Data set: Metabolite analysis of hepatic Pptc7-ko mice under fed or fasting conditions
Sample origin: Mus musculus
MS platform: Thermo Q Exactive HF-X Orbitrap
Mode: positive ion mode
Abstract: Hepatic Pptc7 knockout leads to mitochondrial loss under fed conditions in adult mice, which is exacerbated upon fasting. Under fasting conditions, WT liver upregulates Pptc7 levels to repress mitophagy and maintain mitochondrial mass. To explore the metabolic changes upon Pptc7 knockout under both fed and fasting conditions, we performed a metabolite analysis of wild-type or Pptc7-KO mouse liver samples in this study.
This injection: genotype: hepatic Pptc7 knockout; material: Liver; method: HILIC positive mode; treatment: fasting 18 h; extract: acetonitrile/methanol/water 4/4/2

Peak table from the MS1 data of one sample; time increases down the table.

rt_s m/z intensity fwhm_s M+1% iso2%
3 136.062 1.0e7 28 6 -
6 105.043 1.6e7 29 - -
14 124.087 4.8e6 30 - -
18 107.967 3.7e6 26 - -
19 114.066 5.5e6 29 - -
19 685.434 4.3e6 28 46 -
20 104.993 4.6e6 29 - -
27 682.539 6.2e6 2 44 -
28 663.453 3.5e7 8 44 10
28 531.273 1.5e7 2 - -
28 670.466 1.5e7 2 - -
28 653.440 1.1e7 2 42 -
28 637.304 9.3e6 2 - -
28 337.273 9.3e6 3 - -
28 872.768 5.9e6 3 63 -
28 874.783 4.3e6 4 - -
28 896.767 4.1e6 5 - -
28 680.479 4.1e6 5 - -
28 898.783 3.9e6 3 - -
28 590.480 3.8e6 2 - -
28 297.195 4.7e7 2 20 -
28 216.141 1.5e7 2 - -
28 451.194 1.5e7 2 - -
28 232.118 1.4e7 2 - -
28 445.201 6.8e6 3 - -
28 248.113 5.8e6 3 - -
28 496.420 5.5e6 2 - -
28 424.362 3.9e6 2 - -
28 224.056 3.7e6 3 - -
28 336.311 3.6e6 3 - -
29 435.217 1.5e7 2 - -
29 392.254 1.2e7 2 - -
29 321.170 6.0e6 2 - -
29 350.222 5.0e6 2 - -
29 376.259 5.7e9 3 23 3
29 393.285 2.2e9 3 23 3
29 773.492 3.3e8 3 47 11
29 751.510 2.8e8 2 44 12
29 768.537 2.7e8 2 48 12
29 789.466 4.2e7 3 47 15
29 239.117 3.4e7 2 - -
29 421.316 3.4e7 6 27 -
29 407.301 2.9e7 4 26 -
29 434.311 2.0e7 3 32 -
29 376.733 1.4e7 3 22 -
29 375.780 9.7e6 3 - -
29 489.317 8.8e6 3 - -
29 122.096 8.1e6 2 - -
29 393.791 6.1e6 2 - -
29 291.193 5.7e6 3 - -
29 463.327 4.9e6 4 - -
29 449.348 4.4e6 6 - -
29 390.275 4.0e6 3 - -
29 292.201 3.7e6 3 - -
29 630.617 3.7e6 3 - -
30 398.240 6.8e8 4 23 3
30 414.214 2.2e8 4 - -
30 338.341 1.3e8 2 28 -
30 485.289 2.5e7 2 31 -
30 502.315 1.3e7 2 - -
30 283.056 7.2e6 2 - -
30 133.101 4.0e6 4 - -
30 352.320 6.2e7 2 28 -
30 336.325 3.5e7 2 25 -
30 368.315 7.9e6 2 - -
30 335.294 7.0e6 2 - -
30 350.305 6.5e6 6 - -
31 242.153 5.0e8 3 17 1
31 617.405 1.1e7 2 39 -
31 210.127 5.1e6 2 - -
31 150.091 3.6e6 2 - -
31 531.273 8.5e7 2 38 -
31 91.055 3.4e7 3 6 -
31 452.394 9.9e6 2 - -
31 236.118 6.0e6 2 - -
31 104.062 6.0e6 2 - -
31 106.065 4.4e6 3 - -
31 491.457 4.3e6 2 - -
31 438.378 4.1e6 3 - -
31 415.759 3.6e6 3 - -
32 415.211 2.2e9 3 27 5
32 432.237 6.7e8 3 26 4
32 119.086 3.3e8 3 - -
32 437.193 2.3e8 3 28 4
32 453.166 1.3e8 3 28 6
32 281.138 1.2e8 3 16 2
32 135.080 1.1e8 3 9 -
32 846.441 9.7e7 3 61 18
32 212.019 8.9e7 3 7 8
32 397.200 2.7e7 3 - -
32 107.086 2.4e7 3 13 -
32 424.362 2.3e7 2 - -
32 851.396 2.2e7 3 50 19
32 295.117 1.6e7 3 14 -
32 429.318 1.6e7 2 - -
32 812.444 1.6e7 3 50 -
32 132.081 1.2e7 3 15 -
32 118.065 1.1e7 3 - -
32 133.065 1.0e7 3 - -
32 556.305 9.4e6 2 - -
